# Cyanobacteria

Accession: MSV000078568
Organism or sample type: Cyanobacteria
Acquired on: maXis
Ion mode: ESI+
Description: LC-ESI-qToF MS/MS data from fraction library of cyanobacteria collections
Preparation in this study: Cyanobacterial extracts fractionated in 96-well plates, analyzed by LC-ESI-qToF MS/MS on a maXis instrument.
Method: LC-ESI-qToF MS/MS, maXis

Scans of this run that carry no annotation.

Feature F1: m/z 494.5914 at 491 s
strong (>30%): 100.8598 103.0461 109.0671 182.7829 198.1247 214.9183 229.1088 242.2767 271.9023 282.1172 288.9145 305.1737 322.2399 327.1097 359.2818 359.7783 447.2950 459.3202

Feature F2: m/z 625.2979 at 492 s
strong (>30%): 165.0697 214.9097 244.1665 266.1022 330.9003 337.1126 347.8818 411.2481 416.2233 451.2110 475.2532 503.2489 511.7048 523.2285 538.2662 547.2362 565.2384 623.3194

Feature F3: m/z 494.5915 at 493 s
strong (>30%): 158.9675 188.0839 208.0967 220.9382 226.9596 268.0960 279.1568 283.1881 287.1032 288.9169 346.6802 370.8704 410.8769 418.1663 429.2286 431.2743 432.2296 477.3767

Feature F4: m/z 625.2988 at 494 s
strong (>30%): 249.1177 268.1225 399.1585 408.7422 453.2445 466.2342 475.2514 492.2104 493.2561 504.2551 521.2604 523.2402 537.2410 538.2526 539.2583 547.2260 566.2601 623.4171

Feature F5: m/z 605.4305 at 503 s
strong (>30%): 184.0633 233.0721 263.1350 449.2063 475.2137 476.2216 485.2330 486.2050 503.0126 514.2333 531.2379 535.2346 550.2425 559.2375 591.2578 592.2635 603.4119 603.8201

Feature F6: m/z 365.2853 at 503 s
strong (>30%): 149.0921 222.1576 263.1602
medium (5-30%): 110.0349 125.0221 151.0978 167.1020 223.1648 226.9455 237.1439 243.2032 251.1631 255.0639 264.1649 291.1928 347.2542 348.2700 363.2521

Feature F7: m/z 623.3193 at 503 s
strong (>30%): 475.2094 476.2197 477.2705 478.2588 485.2214 503.2389 521.2665 522.2670 531.2408 532.2352 549.2482 550.2571 551.2618 552.2618 559.2343 605.2719
medium (5-30%): 536.2400 606.2758

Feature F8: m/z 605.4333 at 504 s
strong (>30%): 263.1227 476.2173 515.2454 531.2410 541.2186 559.2361 591.2582 603.3970
medium (5-30%): 165.0553 261.1092 279.0934 307.7867 392.0917 461.1945 485.2330 521.2617 549.2485 550.2560

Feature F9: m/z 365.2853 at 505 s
strong (>30%): 263.1617
medium (5-30%): 110.0327 123.0395 149.0920 158.9624 193.1172 222.1588 223.1610 235.1367 237.1442 251.1595 252.1673 262.1519 264.1633 324.2813 347.2558 348.2644 362.6986

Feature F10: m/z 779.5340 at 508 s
strong (>30%): 469.2747 470.2775 551.2801
medium (5-30%): 159.0624 211.2067 285.2402 333.1989 334.2039 424.9031 439.1951 467.3656 493.2749 552.2824 553.2842 617.4438 667.4073 681.4193 777.4630

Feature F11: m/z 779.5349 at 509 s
strong (>30%): 333.1998 469.2756 551.2774 552.2817
medium (5-30%): 203.1111 211.2027 255.1750 285.0966 285.2385 375.2058 395.2584 409.1879 431.7616 453.2042 470.2841 521.7200 551.1766 777.4791

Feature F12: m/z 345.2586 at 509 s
strong (>30%): 109.0962 127.1101 147.1921 155.1058 171.1305 173.1305 181.0836 201.1452 205.1185 206.9697 279.2264 307.2805 321.2081 323.6883 326.2139 339.1653 342.7372 343.2220

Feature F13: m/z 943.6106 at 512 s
strong (>30%): 135.0455 219.0196 228.1430 241.0697 254.8925 359.2631 378.3043 398.9074 551.2893 631.3259 632.3290 703.3424 739.1570 798.5290 855.4741 856.4826 880.4673 940.5051

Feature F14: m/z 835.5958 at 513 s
strong (>30%): 313.2717 497.3058 681.4148 682.4258 793.4699 833.5534
medium (5-30%): 126.1115 177.0887 224.0880 225.0632 226.9482 229.1481 247.1298 285.2403 291.1233 331.1827 565.4064 832.4596

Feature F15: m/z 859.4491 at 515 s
strong (>30%): 469.2784 777.4755 778.4758 857.4000
medium (5-30%): 331.1848 363.1910 400.2037 406.2742 470.2792 549.2648 624.9814 681.4282 682.4114 709.4140 779.4813 780.4792 780.5828 805.6070

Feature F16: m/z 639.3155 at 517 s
strong (>30%): 197.1204 226.9511 411.2156 451.2069 466.2393 467.2314 479.3660 493.2593 503.2334 522.2560 523.2387 537.2417 538.2535 539.2576 565.2447 570.7473 595.2924 637.3056

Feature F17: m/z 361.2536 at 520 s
strong (>30%): 141.0074 158.9549 189.0869 198.8875 207.1417 210.9659 226.9556 237.1398 241.0233 243.0917 271.1219 281.1020 283.3253 291.1640 359.0879 359.1870 359.2535

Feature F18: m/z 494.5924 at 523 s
strong (>30%): 169.0590 175.9991 226.9438 235.1026 235.1484 242.2727 288.9301 333.2351 385.2133 392.8166 405.2837 413.2596 434.3828 447.1765 457.3270 457.4489 468.7596 485.3422

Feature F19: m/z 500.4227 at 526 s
strong (>30%): 263.1969
medium (5-30%): 158.9680 175.0371 226.9485 232.0221 255.1594 380.2986 388.8576 397.1682 471.2458 481.5536 497.8438 498.3768
weak (<5%): 110.1088 285.2447 362.9374 382.7260 383.2596

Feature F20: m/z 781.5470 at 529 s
strong (>30%): 285.2397 335.2286 469.2827 603.4490 604.4957 612.3550 777.4731 779.4906
medium (5-30%): 109.0672 230.0379 317.1979 381.2483 411.2605 483.2632 519.2374 604.4440 619.4715 650.4167

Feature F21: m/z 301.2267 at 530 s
strong (>30%): 257.2402 258.2500
medium (5-30%): 93.0677 137.1327 139.0082 140.1179 155.1763 159.1382 188.1850 221.1069 221.2253 235.1307 239.2339 240.2416 248.1164 259.2623 275.2635 285.2113

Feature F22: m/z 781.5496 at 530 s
strong (>30%): 243.0868 469.2794 470.2832 553.3005 619.4456 779.4918
medium (5-30%): 113.0964 157.0986 301.2099 335.2157 336.2239 349.1638 352.2521 551.2827 554.3016 667.4056 681.4172 778.4791

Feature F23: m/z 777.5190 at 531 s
strong (>30%): 469.2743
medium (5-30%): 179.0881 274.9161 285.2394 325.1253 331.1872 335.2140 359.2003 470.2743 480.3793 494.5526 539.2934 549.2664 553.2979 554.4092 578.4746 677.0703 773.5088

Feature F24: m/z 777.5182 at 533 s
strong (>30%): 285.2358 301.2123 331.1848 469.2757 470.2861 551.2957
medium (5-30%): 99.1362 103.0399 137.1277 194.1943 196.1377 277.2210 304.1728 437.7325 463.3376 549.2665 555.3329 620.3773

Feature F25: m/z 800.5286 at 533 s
strong (>30%): 158.9588 309.2405 312.1591 340.2176 364.2366 415.1511 455.2934 460.2269 585.4747 607.3403 645.3643 674.5818 675.3911 717.4144 718.4161 735.0275 797.4664 798.5070

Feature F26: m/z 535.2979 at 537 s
strong (>30%): 235.1391 257.9864 365.0400 374.2883 397.0086 415.2928 435.2519 436.2560 439.3451 447.2186 448.2158 489.2627 494.2212 507.2243 507.2777 508.2818 515.2417 533.2534

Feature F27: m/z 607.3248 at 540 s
strong (>30%): 460.2273 533.2515 534.2572 535.2684 536.2737
medium (5-30%): 327.2270 434.2448 447.2106 461.2295 462.2425 473.2240 506.2165 517.2590 519.2401 537.2754 578.2466 579.2734 580.3080

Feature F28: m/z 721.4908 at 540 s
strong (>30%): 111.1151 176.0250 226.9441 233.1926 234.1476 242.9261 276.0320 313.2679 361.1894 373.2525 390.2284 391.2354 465.2066 469.2774 497.3072 562.2234 654.2411 707.4690

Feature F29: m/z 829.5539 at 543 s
strong (>30%): 110.0710 184.0747 226.9523 297.0474 335.2508 357.1589 413.0937 524.3229 549.2638 620.3496 659.3325 701.4244 731.4329 783.4735 825.5172 826.5262 827.0029 827.4952

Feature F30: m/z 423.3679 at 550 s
strong (>30%): 182.8931 216.9301 217.1412 236.1292 251.1439 257.0413 283.0768 288.9155 311.0245 315.2224 316.3753 349.1890 362.0804 363.2174 372.0818 383.3409 392.2095 421.2111

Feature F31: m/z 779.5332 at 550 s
strong (>30%): 301.0881 315.1057 371.1917 373.1092 386.1935 469.2781 541.2994 611.3829 613.3980 644.3768 775.5046
medium (5-30%): 457.2004 569.3256 597.3530 612.3793 655.4139 777.4371 777.5071

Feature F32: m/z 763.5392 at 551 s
strong (>30%): 211.2023 317.2070 469.2748 470.2784 535.2845
medium (5-30%): 132.0917 153.0731 261.1604 285.2447 286.1755 286.2430 424.8944 471.2759 536.2844 537.3005 563.4469 761.4818 761.5985

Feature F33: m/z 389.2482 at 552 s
strong (>30%): 141.0518 199.0244 225.0714 267.1260 267.1541 277.2181 285.1765 285.2402 308.1211 308.1945 311.1665 315.1589 331.1595 341.1906 349.2664 351.1689 381.2268 381.7337

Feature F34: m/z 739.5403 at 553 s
strong (>30%): 285.2394 439.3389 479.3718 559.4340
medium (5-30%): 95.0858 226.9484 229.1424 269.1750 275.1971 283.1557 286.2472 349.2434 440.3401 441.3409 480.3761 481.3828 577.4429 721.4875

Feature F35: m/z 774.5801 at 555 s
strong (>30%): 301.0885 469.2758 541.2969 651.4051 693.4131 733.4461 761.4715
medium (5-30%): 185.0393 285.2417 315.1000 371.1679 373.1040 555.3129 597.3602 611.3724 652.4088 684.4020 691.4274

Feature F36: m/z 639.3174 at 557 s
strong (>30%): 285.2437 286.2428 420.2243 421.2397 422.2411 465.2250 466.2321 479.3720 503.2410 507.2773 508.2841 535.2743 537.2614 551.2648 552.2725 553.2745 579.2616 621.2679

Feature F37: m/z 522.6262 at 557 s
strong (>30%): 51.9396 91.0547 109.1000 119.0910 182.0808 193.0724 217.1583 244.0257 257.0918 268.3036 270.3229 291.1935 314.1097 459.2974 485.2844 507.4260 519.4119 520.4106

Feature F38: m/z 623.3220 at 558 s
strong (>30%): 422.2389 476.2173 503.2397 504.2539 535.2697 545.2514 546.2588 564.2723 573.2509 574.2496 605.2654
medium (5-30%): 407.2198 504.2180 521.2549 536.2761 565.2813 591.2628 606.2750

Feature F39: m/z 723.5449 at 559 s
strong (>30%): 259.2046 285.2419 561.4496 562.4515
medium (5-30%): 149.1319 171.1157 226.9541 231.2068 241.1970 287.2442 301.2140 333.2407 477.2778 585.4505 687.4799 705.4989 706.5052 721.4879

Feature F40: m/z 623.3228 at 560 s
strong (>30%): 535.2691 545.2535 546.2572 564.2742 573.2464 605.2772
medium (5-30%): 422.2419 475.2133 476.2212 499.2084 503.2408 504.2511 547.2568 563.2603 574.2527 577.2896 591.2595 606.2795

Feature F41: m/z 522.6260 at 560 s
strong (>30%): 156.0396 158.1373 184.8843 185.8896 235.1083 252.8873 270.3093 271.0815 275.2100 280.2673 301.1737 321.2428 388.8420 390.2836 395.7203 519.4571 520.3964 520.5804

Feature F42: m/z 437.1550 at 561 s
strong (>30%): 195.1734 277.1758 278.1797
medium (5-30%): 94.8827 97.1016 153.1420 182.9407 183.9438 184.9449 196.1785 268.1894 318.2003 322.1745 365.1574 397.1905 403.2702 431.2932 434.8218

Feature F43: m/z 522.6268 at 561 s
strong (>30%): 111.1173 148.1179 165.1253 177.0538 177.1597 216.1477 216.8827 221.1474 237.8996 252.8778 270.3151 272.2165 372.3843 409.3115 461.2314 463.4138 504.5026 520.4170

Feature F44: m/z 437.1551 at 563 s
strong (>30%): 277.1760
medium (5-30%): 107.0833 135.1166 150.0230 162.9576 177.1622 178.1652 182.9404 184.8875 184.9381 195.1741 200.1575 200.9508 201.1329 278.1791 294.1421 373.8147 396.7546

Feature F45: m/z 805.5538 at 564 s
strong (>30%): 181.1206 217.0938 301.0865 315.1921 334.2125 385.1796 402.1440 457.2183 495.2910 497.2993 498.3111 522.6008 551.2825 592.3124 677.3892 719.4319 721.4296 787.4901

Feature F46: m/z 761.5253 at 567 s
strong (>30%): 211.2080 226.9466 315.1960 316.1920 366.3031 469.2769 470.2746
medium (5-30%): 119.0476 150.1936 153.1273 185.0847 201.1216 252.8779 254.8725 445.2546 471.2700 655.4025 758.5087

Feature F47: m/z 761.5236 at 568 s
strong (>30%): 285.2390 286.2476 469.2795
medium (5-30%): 221.1502 226.9457 227.1300 304.0436 311.2532 315.1991 331.2645 341.0543 367.2862 401.2980 420.8832 470.2770 533.2722 561.3932 757.9824

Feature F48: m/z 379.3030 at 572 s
strong (>30%): 106.9509 213.1272 221.2275 223.1201 242.9017 281.1311 281.2379 295.1977 301.1913 311.1259 314.8156 319.2607 320.2605 341.2017 349.2182 376.3894 377.2741 377.3089

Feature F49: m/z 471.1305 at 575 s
strong (>30%): 116.0512 172.1151 185.8682 200.9506 210.0731 213.9299 232.8164 238.9539 270.0227 298.9850 351.2259 389.2273 408.9296 425.2846 468.2885 469.2754
medium (5-30%): 245.0654 395.2697

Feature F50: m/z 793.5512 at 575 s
strong (>30%): 170.1138 200.9524 201.0343 301.0913 328.0636 347.1335 359.2530 382.3125 393.2977 403.2947 451.3481 522.5974 553.2902 629.4657 705.4103 706.4278 790.5591 791.4561

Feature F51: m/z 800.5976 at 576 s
strong (>30%): 624.5146 675.3653
medium (5-30%): 165.0923 226.9495 262.9326 267.1543 314.2730 418.3035 465.2757 494.5438 516.3146 519.2946 605.3600 625.5227 742.5624 757.4567 790.3987 797.5202

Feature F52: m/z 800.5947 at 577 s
strong (>30%): 624.5185 625.5210
medium (5-30%): 143.0920 158.9666 226.9513 301.1708 309.2474 323.1009 382.3111 450.8707 573.5120 594.8492 626.5186 646.5731 675.3667 759.4846 768.9601 787.5089

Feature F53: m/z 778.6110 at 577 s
strong (>30%): 264.2635 282.2768 602.5358 603.5367
medium (5-30%): 226.9490 252.2623 265.2502 266.2516 270.2745 300.2909 301.2913 469.2739 548.4992 549.5101 566.5065 584.5251 604.5392 693.4175

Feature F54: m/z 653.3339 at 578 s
strong (>30%): 422.2501 450.2715 465.2228 503.2396 504.2437 535.2778 550.2884 551.2672 552.2713 561.2375 566.2937 575.2663 579.2654 593.2798 608.2934 620.4118 620.9146 635.2872

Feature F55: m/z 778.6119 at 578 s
strong (>30%): 282.2784 602.5329 693.4226
medium (5-30%): 252.2676 283.2851 300.2900 327.2657 429.1693 469.2745 541.2972 566.5182 567.5117 584.5257 597.3546 603.5397 604.5437 694.4148 763.4866

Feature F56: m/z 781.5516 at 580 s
strong (>30%): 469.2773 541.2968 602.5361 693.4182 694.4214
medium (5-30%): 185.0429 301.0901 371.1653 465.2052 470.2827 542.3037 555.3140 603.5381 651.4081 652.4133 763.4952 764.5053 778.5708

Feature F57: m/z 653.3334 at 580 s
strong (>30%): 422.2372 423.2462 451.2269 465.2260 503.2472 521.2823 522.2980 549.2852 566.2863 593.2712 594.2751 607.2894 608.3212 651.3083
medium (5-30%): 421.2396 550.2905 562.2576 609.2985

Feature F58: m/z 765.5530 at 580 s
strong (>30%): 226.9520 469.2755
medium (5-30%): 121.1020 149.1298 158.9657 245.0779 285.2459 304.2108 313.2658 433.3007 447.3019 470.2847 471.2777 480.2649 537.2995 538.3035 540.3938 699.3893

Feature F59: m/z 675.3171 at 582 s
strong (>30%): 501.2268 529.2525 530.2537 566.2781 584.2358 587.2584 588.2707 600.2273 643.2465
medium (5-30%): 133.0863 215.0664 565.2751 567.2892 573.2513 584.3041 593.2717 615.2529 628.2878

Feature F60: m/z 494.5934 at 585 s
strong (>30%): 188.1022 207.1179 242.2823 243.2841 270.3135 274.8034 288.9188 347.1383 355.9782 359.7959 379.7867 399.8444 412.0620 424.8819 471.8014 492.0461 492.7821 492.9957

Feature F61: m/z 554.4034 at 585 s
strong (>30%): 158.9593 166.0934 230.9236 285.2436 305.9588 345.1685 358.2648 404.2459 417.2331 471.9613 496.4129 516.0788 521.8639 524.3629 525.2975 550.8993 551.3550 551.6201

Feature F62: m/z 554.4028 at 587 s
strong (>30%): 201.0368 260.0679 333.1872 339.1569 358.7698 359.2185 441.2863 465.3351 542.8941 543.3895 543.9071 544.8666 545.9543 551.3544 551.6383 551.8930 552.3572 552.3916

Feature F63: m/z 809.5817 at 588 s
strong (>30%): 134.1075 137.0552 213.0834 226.9500 242.9294 257.1459 279.1157 285.2402 305.2108 358.8225 362.9245 497.3095 553.2906 621.3083 631.3693 805.5007 806.5082 807.5197

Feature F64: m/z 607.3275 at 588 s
strong (>30%): 547.2695 548.2741
medium (5-30%): 431.1829 433.2317 434.2418 446.2068 447.2186 459.2166 460.2228 461.2330 462.2346 473.2338 474.2322 505.2198 519.2336 549.2753 576.2669 578.2520

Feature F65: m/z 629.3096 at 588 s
strong (>30%): 93.1000 156.9883 173.0751 226.9498 253.1280 253.9424 291.9072 297.0744 347.0384 357.1433 371.1067 421.9009 424.9033 474.6893 553.3593 627.2259 627.4752 627.5100

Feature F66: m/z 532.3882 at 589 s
strong (>30%): 175.1286 184.8898 191.1800 199.1002 232.1274 244.0195 264.9402 276.1612 307.1402 318.7900 451.7960 468.2506 511.0098 513.3609 521.8707 529.8252 529.8838 530.3850

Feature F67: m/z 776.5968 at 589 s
strong (>30%): 653.3863
medium (5-30%): 209.0501 226.9478 285.2461 286.2462 305.1345 373.1414 385.1878 439.3611 469.2729 470.2704 473.3251 481.2725 564.4777 565.4943 583.3430 654.3865 773.4303

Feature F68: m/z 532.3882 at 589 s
strong (>30%): 166.0421 173.1562 183.0972 210.1160 226.9460 231.1731 321.2428 336.1143 341.1169 453.7863 489.8192 505.8041 521.3669 521.8665 529.3169 529.3547 529.8229 530.3474

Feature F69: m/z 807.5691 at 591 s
strong (>30%): 185.0437 226.9515 429.1626 465.2179 469.2751 494.5742 495.2902 541.2919 583.3412 640.4193 648.4960 692.4368 719.4326 720.4265 773.4821 789.5131 790.5162 805.5058

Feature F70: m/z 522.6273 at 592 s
strong (>30%): 177.1172 184.8896 192.1000 207.1035 216.9177 269.8867 270.3130 284.2930 294.1725 313.2740 388.8418 409.0013 413.9790 456.8563 459.1520 459.2757 478.1641 479.3747

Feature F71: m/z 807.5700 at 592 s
strong (>30%): 301.0898 495.2922 497.3098 567.3149 623.3798 719.4324 720.4316 721.4440 789.5057 805.4904
medium (5-30%): 199.0522 335.2153 541.2956 553.2911 554.2937 647.4778 790.5085 805.5875

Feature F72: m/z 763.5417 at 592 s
strong (>30%): 469.2735 470.2790
medium (5-30%): 147.0878 229.1440 257.1841 285.2503 286.2434 317.2110 327.2632 471.2819 522.5956 535.2859 536.2888 537.2990 602.4391 603.4605 653.3813 659.5047

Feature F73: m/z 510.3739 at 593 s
strong (>30%): 508.5791
medium (5-30%): 121.1018 257.2513 258.2768 270.3148 273.1793 283.3073 352.4347 373.7025 467.8024 499.3391 499.8521 507.1342 507.3277 507.8111 508.2956 508.4661 508.8701

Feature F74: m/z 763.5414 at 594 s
strong (>30%): 469.2764
medium (5-30%): 121.0971 211.2055 286.2451 311.2551 317.2062 318.2105 464.1246 465.3491 470.2781 471.2829 535.2862 536.2934 562.4448 587.4698 602.4333
weak (<5%): 313.2258 389.7800
